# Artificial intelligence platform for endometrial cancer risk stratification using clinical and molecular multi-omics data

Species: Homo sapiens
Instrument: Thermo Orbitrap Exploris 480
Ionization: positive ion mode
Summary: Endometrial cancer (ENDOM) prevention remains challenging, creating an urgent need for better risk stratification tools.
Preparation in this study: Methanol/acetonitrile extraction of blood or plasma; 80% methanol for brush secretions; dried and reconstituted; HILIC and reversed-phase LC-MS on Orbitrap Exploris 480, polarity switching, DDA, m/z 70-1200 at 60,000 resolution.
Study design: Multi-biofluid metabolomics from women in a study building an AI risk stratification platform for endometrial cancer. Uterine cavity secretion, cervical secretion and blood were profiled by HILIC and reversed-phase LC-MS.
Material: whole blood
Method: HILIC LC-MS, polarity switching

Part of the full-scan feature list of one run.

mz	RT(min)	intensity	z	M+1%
867.036	6.74	1.3e6	-	-
942.001	6.74	1.3e6	-	-
663.997	6.74	1.2e6	-	-
614.985	6.74	1.2e6	-	-
960.964	6.75	5.6e6	-	-
254.983	6.75	4.9e6	-	-
299.009	6.75	3.4e6	-	-
228.022	6.75	3.1e6	-	-
1105.003	6.75	3.0e6	-	-
532.980	6.75	2.9e6	-	-
961.467	6.75	2.4e6	-	-
944.991	6.75	2.3e6	-	-
353.006	6.75	2.1e6	-	-
991.509	6.75	1.4e6	-	-
814.499	6.76	5.1e6	-	-
78.109	6.76	3.5e6	-	-
692.001	6.76	3.2e6	-	-
1102.012	6.76	3.2e6	-	-
96.332	6.76	3.2e6	-	-
1020.009	6.76	2.6e6	-	-
146.019	6.76	2.3e6	-	-
756.959	6.76	2.0e6	-	-
911.006	6.76	2.0e6	-	-
84.669	6.76	1.5e6	-	-
950.504	6.76	1.4e6	-	-
123.666	6.76	1.2e6	-	-
1113.993	6.77	6.1e6	1	38
531.985	6.77	5.1e6	-	-
950.989	6.77	4.2e6	-	-
1172.035	6.77	4.0e6	-	-
87.220	6.77	3.7e6	-	-
744.979	6.77	3.1e6	-	-
93.781	6.77	1.4e6	-	-
949.485	6.78	4.9e6	-	-
833.966	6.78	4.1e6	-	-
1022.999	6.78	3.6e6	-	-
111.892	6.78	3.3e6	-	-
1026.994	6.78	3.0e6	-	-
838.461	6.78	2.9e6	-	-
797.460	6.78	2.8e6	-	-
